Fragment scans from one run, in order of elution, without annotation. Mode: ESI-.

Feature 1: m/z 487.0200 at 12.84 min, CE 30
mz_values <- c(112.9840, 201.8054, 300.9885, 302.9837, 316.9826, 322.9919, 323.9968, 325.7686, 342.9988, 363.0052, 366.9865)
intensity_values <- c(56, 54, 53, 479, 98, 1000, 75, 66, 461, 209, 55)

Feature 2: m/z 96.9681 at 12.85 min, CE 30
mz_values <- c(78.9576, 79.9559)
intensity_values <- c(1000, 38)

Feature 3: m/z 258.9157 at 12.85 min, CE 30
mz_values <- c(102.9475, 128.0237, 129.0189, 130.0158, 131.0126, 146.9378, 154.9919, 174.9981, 192.9882, 195.0048, 198.9803, 216.0387, 217.0338, 219.0059, 230.9857, 238.9930, 241.0385, 242.0355)
intensity_values <- c(362, 189, 989, 799, 83, 1000, 182, 314, 149, 93, 44, 252, 157, 98, 743, 245, 94, 129)

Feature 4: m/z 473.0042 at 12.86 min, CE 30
mz_values <- c(134.0235, 171.1857, 278.9849, 298.9925, 324.9893, 328.9810, 329.9864, 348.9916, 368.9952, 422.5022)
intensity_values <- c(109, 39, 53, 55, 54, 1000, 55, 371, 83, 48)

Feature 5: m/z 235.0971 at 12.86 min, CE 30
mz_values <- c(87.9240, 89.0044, 102.0039, 103.0000, 103.9193, 146.9377, 151.0003, 170.9862, 186.9999, 188.0399, 189.0344, 191.1072, 192.1110, 194.9867, 214.9918, 217.0335, 218.0322, 235.0986)
intensity_values <- c(26, 17, 40, 210, 50, 47, 27, 22, 20, 29, 77, 350, 21, 51, 237, 46, 90, 1000)

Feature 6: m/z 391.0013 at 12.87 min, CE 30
mz_values <- c(90.9323, 106.9271, 182.9860, 216.9910, 244.9837, 247.0184, 264.9890, 266.9841, 282.9787, 286.9933, 290.9875, 298.0972, 300.1187, 307.0008, 310.9987, 330.9836, 350.9857, 370.9933)
intensity_values <- c(54, 37, 35, 56, 62, 43, 69, 1000, 36, 592, 63, 65, 42, 55, 56, 80, 49, 65)

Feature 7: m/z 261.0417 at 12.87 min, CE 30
mz_values <- c(129.0201, 130.0156, 131.0125, 217.0336, 218.0317, 243.0316, 244.0266, 261.0402)
intensity_values <- c(231, 1000, 573, 162, 224, 99, 83, 114)

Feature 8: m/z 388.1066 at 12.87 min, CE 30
mz_values <- c(296.0960, 298.1118, 299.1148, 328.9806, 342.0996)
intensity_values <- c(30, 1000, 81, 53, 38)

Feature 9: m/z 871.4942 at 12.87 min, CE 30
mz_values <- c(80.4854, 81.6191, 83.7417, 91.7229, 94.6368, 263.5424, 336.5062, 448.8281, 474.5403)
intensity_values <- c(1000, 897, 801, 782, 878, 903, 883, 959, 810)

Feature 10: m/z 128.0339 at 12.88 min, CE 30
mz_values <- c(72.0598, 90.9726, 93.0911, 128.0332)
intensity_values <- c(242, 160, 154, 1000)

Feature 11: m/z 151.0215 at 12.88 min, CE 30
mz_values <- c(92.9269, 104.0196, 105.0160, 122.9504, 130.0170, 130.9910)
intensity_values <- c(56, 178, 1000, 36, 44, 106)

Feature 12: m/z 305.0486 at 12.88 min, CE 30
mz_values <- c(61.9868, 130.0152, 131.0121, 173.0273, 174.0226, 175.0197, 216.9878, 220.9836, 243.0309, 244.0263, 244.9832, 261.0403, 262.0391, 264.9882, 284.9950, 286.0420, 287.0403, 288.0349)
intensity_values <- c(70, 122, 119, 332, 1000, 446, 169, 74, 104, 91, 521, 92, 119, 613, 196, 94, 495, 375)

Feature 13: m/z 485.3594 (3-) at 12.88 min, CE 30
mz_values <- c(225.1486, 242.1749, 243.1786, 300.9885, 316.9826, 320.9976, 340.9769, 360.9931, 380.9987)
intensity_values <- c(56, 1000, 94, 37, 35, 30, 77, 39, 32)

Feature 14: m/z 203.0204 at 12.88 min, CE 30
mz_values <- c(129.0202, 130.0157, 157.0157, 158.0113, 159.9540, 182.9860)
intensity_values <- c(56, 173, 276, 1000, 32, 37)

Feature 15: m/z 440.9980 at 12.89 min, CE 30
mz_values <- c(70.0635, 149.9481, 192.9879, 252.9907, 266.9849, 277.0109, 314.9850, 316.9822, 317.9860, 326.1314, 336.9851, 339.1800, 340.9824, 356.9931, 380.9776, 400.9879, 420.9987, 440.9954)
intensity_values <- c(170, 36, 39, 34, 199, 38, 38, 1000, 61, 54, 189, 45, 112, 42, 46, 45, 34, 38)

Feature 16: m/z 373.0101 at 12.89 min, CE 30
mz_values <- c(228.9875, 242.9846, 244.9837, 247.0000, 248.9965, 249.9984, 264.9890, 266.9847, 269.0023, 272.9758, 292.9798, 298.1313, 312.9885, 326.1310, 327.1348, 332.9802, 345.0801, 352.9838)
intensity_values <- c(343, 226, 95, 61, 914, 58, 80, 249, 512, 177, 196, 56, 173, 1000, 257, 170, 70, 144)

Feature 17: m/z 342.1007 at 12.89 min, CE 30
mz_values <- c(224.1642, 282.9783, 296.0961, 298.1118, 299.1148, 302.9806)
intensity_values <- c(34, 37, 86, 1000, 81, 39)

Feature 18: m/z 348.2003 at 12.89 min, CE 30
mz_values <- c(59.0238, 118.9417, 217.0335, 218.0316, 225.1483, 240.9888, 242.1750, 243.1788, 244.9837, 264.9890, 268.9839, 288.9911, 300.9885, 303.2097, 306.7816, 307.9828, 308.9964, 328.9759)
intensity_values <- c(64, 63, 154, 138, 68, 86, 1000, 155, 93, 134, 199, 248, 69, 42, 33, 48, 169, 259)

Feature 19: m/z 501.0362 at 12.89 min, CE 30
mz_values <- c(54.0433, 93.9965, 112.9840, 290.9875, 296.9966, 310.9935, 317.0041, 328.9823, 331.0007, 337.0106, 356.9803, 376.9819)
intensity_values <- c(114, 104, 134, 410, 798, 171, 1000, 191, 179, 880, 503, 232)

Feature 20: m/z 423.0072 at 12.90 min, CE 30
mz_values <- c(192.9879, 248.9967, 256.9839, 274.9932, 276.9891, 278.9846, 279.9909, 294.9780, 296.9969, 298.9921, 299.9954, 302.9845, 319.0009, 342.9859, 362.9855, 382.9886, 423.0051)
intensity_values <- c(36, 85, 54, 47, 55, 897, 46, 41, 42, 1000, 46, 43, 300, 100, 62, 64, 32)

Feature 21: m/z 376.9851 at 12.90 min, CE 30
mz_values <- c(92.9941, 112.9840, 168.9892, 242.9847, 266.9845, 268.9818, 273.0185, 276.9891, 288.9922, 292.9843, 293.9861, 296.9969, 316.9776, 332.0724, 336.9880, 356.9803, 358.0383, 376.9888)
intensity_values <- c(76, 86, 89, 149, 126, 96, 64, 53, 92, 1000, 51, 90, 451, 387, 297, 65, 50, 137)

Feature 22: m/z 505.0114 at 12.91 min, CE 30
mz_values <- c(88.9718, 90.1259, 112.9840, 134.0235, 179.0091, 277.0153, 301.0133, 310.9935, 337.0103, 338.9904, 340.9818, 348.9922, 360.9905, 380.9987, 396.9816, 404.9856, 476.3595, 501.5565)
intensity_values <- c(62, 64, 70, 71, 135, 63, 56, 82, 89, 88, 1000, 67, 374, 181, 88, 79, 61, 67)

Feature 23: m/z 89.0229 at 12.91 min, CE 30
mz_values <- c(51.4829, 51.6405, 62.5099, 64.1669, 72.8695, 78.3956, 82.1892, 89.0227)
intensity_values <- c(46, 51, 45, 41, 56, 51, 48, 1000)

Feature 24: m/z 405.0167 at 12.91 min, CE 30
mz_values <- c(146.9377, 162.8384, 226.9924, 240.9878, 254.9868, 259.0002, 260.9966, 276.9891, 278.9849, 281.0029, 282.0059, 296.9969, 301.0117, 304.9853, 320.9757, 324.9893, 344.9950, 364.9875)
intensity_values <- c(52, 150, 53, 225, 343, 82, 892, 94, 141, 1000, 77, 78, 224, 123, 58, 148, 148, 155)

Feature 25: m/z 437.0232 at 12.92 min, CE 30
mz_values <- c(110.0182, 112.9851, 216.9880, 252.9907, 266.9845, 270.9973, 272.9971, 286.9896, 288.9875, 290.9828, 293.0036, 304.9853, 313.0075, 316.9826, 332.9744, 336.9927, 356.9867, 376.9888)
intensity_values <- c(70, 73, 83, 154, 265, 96, 972, 114, 150, 102, 1000, 97, 527, 133, 127, 223, 128, 76)

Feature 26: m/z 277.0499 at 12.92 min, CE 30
mz_values <- c(112.9840, 130.0156, 131.0126, 144.0318, 145.0272, 192.9881, 212.9965, 216.9910, 232.0450, 233.0438, 236.9970, 242.1750, 256.9807, 258.0421, 259.0392)
intensity_values <- c(41, 252, 1000, 138, 474, 226, 36, 56, 126, 232, 103, 316, 78, 44, 61)

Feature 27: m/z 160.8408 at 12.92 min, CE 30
mz_values <- c(54.0188, 57.0330, 99.0437, 101.0231, 103.9877, 105.0151, 116.9277, 117.9270, 118.9651, 120.9893, 131.9838, 132.9806, 140.9950, 142.9233, 146.9596, 157.9397, 158.9347, 160.8407)
intensity_values <- c(18, 31, 23, 37, 18, 19, 199, 20, 18, 21, 46, 175, 29, 56, 27, 18, 60, 1000)

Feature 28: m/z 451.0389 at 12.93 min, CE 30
mz_values <- c(69.9323, 112.9840, 247.0000, 254.9833, 260.9964, 265.0094, 267.0065, 278.9849, 287.0136, 296.9969, 298.9925, 306.9804, 310.9935, 326.9872, 346.9911, 351.0107, 390.9814, 406.3573)
intensity_values <- c(536, 136, 229, 116, 133, 105, 609, 325, 1000, 156, 149, 868, 176, 579, 323, 107, 108, 102)

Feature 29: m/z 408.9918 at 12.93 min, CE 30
mz_values <- c(134.8945, 265.0094, 282.9787, 285.0169, 298.1118, 300.9885, 302.9845, 304.9847, 305.9880, 324.9893, 328.9823, 340.9824, 348.9922, 368.9818, 388.9872)
intensity_values <- c(31, 56, 37, 42, 95, 49, 41, 1000, 30, 112, 91, 31, 59, 55, 55)

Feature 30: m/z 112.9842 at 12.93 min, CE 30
mz_values <- c(68.9944, 112.9840)
intensity_values <- c(1000, 58)

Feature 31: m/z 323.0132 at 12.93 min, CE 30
mz_values <- c(78.9576, 129.0550, 146.9377, 154.9919, 174.9561, 192.9904, 198.9978, 214.9918, 216.9879, 219.0058, 222.9819, 236.9940, 242.9883, 254.9867, 256.9839, 262.9926, 282.9805, 302.9854)
intensity_values <- c(60, 174, 156, 65, 49, 74, 178, 69, 370, 198, 41, 85, 112, 242, 42, 181, 1000, 413)

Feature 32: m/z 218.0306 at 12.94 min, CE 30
mz_values <- c(86.0086, 87.0053, 112.9840, 144.0318, 145.0272, 172.0261, 173.0231, 175.1120, 178.9909, 198.9989, 200.0201, 201.0164, 218.0316)
intensity_values <- c(27, 52, 9, 13, 12, 32, 40, 7, 7, 11, 25, 13, 1000)

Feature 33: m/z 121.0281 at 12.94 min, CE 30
mz_values <- c(57.6720, 70.1687, 92.3257, 94.5669, 97.7229, 103.9062, 108.4910, 121.0284)
intensity_values <- c(33, 141, 31, 31, 53, 33, 29, 1000)

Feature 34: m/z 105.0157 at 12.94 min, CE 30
mz_values <- c(60.9614, 68.0977, 71.0579)
intensity_values <- c(293, 343, 1000)

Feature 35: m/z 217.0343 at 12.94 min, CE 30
mz_values <- c(85.0127, 86.0088, 87.0051, 99.9246, 113.0034, 115.9196, 144.0318, 152.9963, 171.0307, 172.0281, 176.9953, 197.0037, 199.0230, 200.0198, 217.0335)
intensity_values <- c(7, 65, 51, 7, 9, 5, 16, 7, 19, 49, 6, 16, 21, 30, 1000)

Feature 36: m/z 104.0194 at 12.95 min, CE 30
mz_values <- c(50.0554, 75.7851, 77.8390, 83.4821, 84.7738)
intensity_values <- c(983, 911, 929, 930, 1000)

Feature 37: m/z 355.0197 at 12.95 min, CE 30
mz_values <- c(190.9920, 204.9886, 210.9967, 218.9875, 228.9907, 231.0057, 247.0000, 248.9967, 251.0100, 254.9872, 264.9890, 266.9848, 270.9804, 274.9932, 294.9796, 306.9804, 314.9851, 334.9891)
intensity_values <- c(104, 344, 389, 86, 253, 813, 129, 204, 211, 235, 93, 544, 321, 289, 1000, 177, 731, 308)

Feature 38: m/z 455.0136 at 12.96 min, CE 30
mz_values <- c(260.8604, 281.0024, 288.9875, 290.9872, 298.9925, 304.9802, 306.9804, 310.9928, 311.9947, 326.9878, 328.9823, 331.0005, 334.9891, 351.0107, 354.9863, 374.9903, 394.9935, 415.0005)
intensity_values <- c(39, 49, 42, 753, 40, 84, 69, 1000, 75, 45, 76, 447, 36, 44, 95, 81, 53, 40)

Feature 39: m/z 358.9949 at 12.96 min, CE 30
mz_values <- c(112.9840, 202.9935, 232.9830, 235.0201, 250.9912, 252.9907, 254.9869, 255.9904, 271.0016, 274.9934, 278.9823, 290.9875, 298.9930, 315.0221, 318.9833, 338.9852, 343.9882, 358.9941)
intensity_values <- c(41, 41, 97, 51, 80, 61, 1000, 68, 42, 252, 198, 47, 274, 34, 181, 155, 38, 224)

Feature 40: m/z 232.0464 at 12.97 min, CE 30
mz_values <- c(86.0087, 87.0054, 99.9245, 101.0212, 102.0039, 115.9197, 116.9277, 143.9515, 144.9212, 166.9922, 187.0412, 187.8713, 190.9920, 192.9904, 204.9886, 210.9998, 212.9965, 232.0447)
intensity_values <- c(25, 41, 79, 40, 38, 85, 55, 35, 36, 30, 30, 55, 31, 24, 44, 32, 31, 1000)

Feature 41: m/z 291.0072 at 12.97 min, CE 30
mz_values <- c(71.0079, 108.9890, 130.0156, 131.0125, 144.0318, 145.0272, 154.9901, 162.9982, 166.9922, 186.9976, 204.9884, 207.0032, 227.0119, 230.9889, 244.0263, 245.0237, 250.9949, 270.9777)
intensity_values <- c(201, 160, 302, 527, 230, 556, 149, 131, 181, 1000, 544, 358, 158, 227, 253, 214, 302, 893)

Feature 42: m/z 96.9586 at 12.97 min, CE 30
mz_values <- c(70.3860, 78.9576, 79.9559, 96.9586)
intensity_values <- c(46, 675, 43, 1000)

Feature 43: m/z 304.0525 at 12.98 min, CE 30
mz_values <- c(130.0156, 173.0276, 174.0227, 175.0196, 178.9909, 198.9989, 216.9881, 220.9836, 243.0314, 244.9832, 254.9871, 261.0404, 264.9879, 282.9773, 283.9837, 284.9950, 286.0419, 287.0405)
intensity_values <- c(171, 750, 1000, 217, 100, 118, 372, 122, 109, 526, 101, 157, 586, 419, 106, 224, 488, 584)

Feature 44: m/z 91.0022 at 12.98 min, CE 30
mz_values <- c(56.4464, 60.5183, 70.0073, 80.5663)
intensity_values <- c(265, 282, 1000, 302)

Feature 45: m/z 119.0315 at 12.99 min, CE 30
mz_values <- c(71.0698, 73.3999, 90.1243, 94.1982, 99.3773)
intensity_values <- c(1000, 458, 369, 392, 347)

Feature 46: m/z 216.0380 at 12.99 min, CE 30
mz_values <- c(85.0120, 86.0087, 87.0046, 120.8959, 127.9290, 131.0112, 133.0094, 143.0352, 152.9963, 171.0307, 171.1369, 176.9953, 194.9867, 197.0011, 198.0279, 199.0229, 216.0390)
intensity_values <- c(31, 98, 33, 33, 17, 19, 27, 21, 21, 48, 29, 21, 43, 67, 20, 47, 1000)

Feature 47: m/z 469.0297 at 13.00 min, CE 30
mz_values <- c(68.9939, 248.9967, 264.9890, 278.9840, 284.9943, 286.0007, 298.9925, 300.9934, 305.0008, 306.0033, 316.9826, 325.0066, 328.9879, 344.9767, 348.9922, 364.9875, 368.9952, 428.9841)
intensity_values <- c(65, 69, 124, 234, 622, 61, 106, 62, 1000, 64, 131, 489, 102, 181, 80, 94, 82, 56)

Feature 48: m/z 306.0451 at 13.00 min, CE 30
mz_values <- c(130.0158, 131.0127, 173.0274, 174.0226, 175.0197, 216.9882, 220.9836, 226.9924, 244.0270, 244.9827, 247.0000, 262.0394, 263.0370, 264.9882, 266.9834, 287.0400, 288.0345, 289.0294)
intensity_values <- c(136, 146, 125, 873, 1000, 109, 59, 57, 150, 167, 65, 202, 96, 172, 441, 209, 683, 239)

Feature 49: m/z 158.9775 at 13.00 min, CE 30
mz_values <- c(68.9939, 70.9971, 86.9923, 92.9941, 97.0638, 102.9871, 114.9877, 116.9277, 130.0156, 131.0126, 131.9838)
intensity_values <- c(31, 43, 56, 39, 68, 136, 217, 39, 412, 1000, 48)

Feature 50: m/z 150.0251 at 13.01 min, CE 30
mz_values <- c(78.9982, 92.9269, 104.0189, 105.0161, 130.0156, 131.0125)
intensity_values <- c(42, 77, 563, 1000, 85, 136)

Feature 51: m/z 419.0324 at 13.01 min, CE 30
mz_values <- c(149.1813, 228.9874, 234.9996, 248.9967, 255.0069, 266.9845, 270.9973, 275.0111, 278.9893, 292.9846, 294.9828, 298.9925, 314.9838, 318.9833, 338.9904, 358.9912, 378.9823, 398.9923)
intensity_values <- c(162, 223, 217, 265, 1000, 438, 161, 707, 242, 246, 986, 383, 818, 458, 444, 235, 450, 182)

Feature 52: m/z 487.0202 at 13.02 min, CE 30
mz_values <- c(90.0700, 148.1959, 293.0036, 302.9839, 316.9826, 322.9920, 323.9968, 332.8822, 342.9982, 346.9788, 363.0062, 366.9798, 386.9865)
intensity_values <- c(40, 42, 69, 497, 52, 1000, 73, 49, 522, 74, 210, 57, 84)

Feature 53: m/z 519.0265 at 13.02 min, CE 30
mz_values <- c(314.9844, 328.9823, 334.9938, 335.9974, 344.0245, 354.9994, 375.0041, 443.3147, 510.4408)
intensity_values <- c(513, 220, 1000, 124, 112, 898, 422, 115, 96)

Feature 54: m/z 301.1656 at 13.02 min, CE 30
mz_values <- c(83.0489, 116.9937, 127.0389, 145.0498, 173.1179, 194.9867, 197.0037, 216.9880, 221.0023, 232.9823, 236.9940, 239.1647, 240.9888, 252.9907, 260.9764, 280.9846, 283.1548, 301.1667)
intensity_values <- c(1000, 67, 136, 213, 747, 79, 135, 153, 122, 326, 98, 87, 268, 173, 254, 355, 94, 875)

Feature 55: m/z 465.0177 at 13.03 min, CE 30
mz_values <- c(146.9377, 184.7930, 225.0137, 255.0065, 261.0164, 272.9971, 281.0203, 292.9988, 300.9885, 316.9879, 318.9779, 320.9976, 338.9845, 341.0003, 361.0126, 364.9875, 384.9870, 444.9927)
intensity_values <- c(116, 93, 95, 122, 226, 252, 320, 169, 1000, 153, 224, 717, 187, 363, 145, 190, 211, 188)

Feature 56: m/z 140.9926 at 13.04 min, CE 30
mz_values <- c(62.3747, 72.0656, 104.1044, 112.8907, 126.7352)
intensity_values <- c(426, 1000, 450, 426, 441)

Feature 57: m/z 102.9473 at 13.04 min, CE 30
mz_values <- c(55.1747, 59.0122, 64.6854, 68.5616, 72.8737, 74.0586, 74.3223, 74.6350, 87.9240)
intensity_values <- c(415, 400, 372, 367, 477, 400, 398, 355, 1000)

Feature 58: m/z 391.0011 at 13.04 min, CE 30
mz_values <- c(140.0250, 216.9880, 244.9837, 262.9955, 264.9931, 266.9846, 267.9887, 286.9937, 290.9875, 295.7146, 302.9845, 306.9957, 310.9727, 330.9836, 350.9920, 370.9933, 383.4226, 390.9961)
intensity_values <- c(34, 106, 78, 41, 79, 1000, 83, 668, 109, 34, 64, 109, 43, 138, 114, 97, 34, 93)

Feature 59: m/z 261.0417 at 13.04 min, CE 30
mz_values <- c(129.0201, 130.0156, 131.0126, 217.0335, 218.0316, 219.0274, 243.0316, 244.0266, 261.0404)
intensity_values <- c(231, 1000, 556, 160, 242, 39, 88, 84, 110)

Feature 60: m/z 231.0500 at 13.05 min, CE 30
mz_values <- c(86.0087, 87.0054, 99.9245, 101.0202, 115.9197, 116.9265, 143.9498, 170.9862, 182.9866, 184.8765, 185.8747, 187.8713, 190.9920, 202.8865, 202.9907, 211.0007, 218.9229, 231.0490)
intensity_values <- c(38, 39, 149, 32, 112, 50, 53, 47, 123, 82, 44, 91, 104, 89, 36, 161, 35, 1000)

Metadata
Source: Homo sapiens
MS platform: Agilent 6545 QTOF
Material: breast cancer cells
Genotype: control (empty vector)
Extract: 80% methanol
Strain: MDA-MB-231
Sample: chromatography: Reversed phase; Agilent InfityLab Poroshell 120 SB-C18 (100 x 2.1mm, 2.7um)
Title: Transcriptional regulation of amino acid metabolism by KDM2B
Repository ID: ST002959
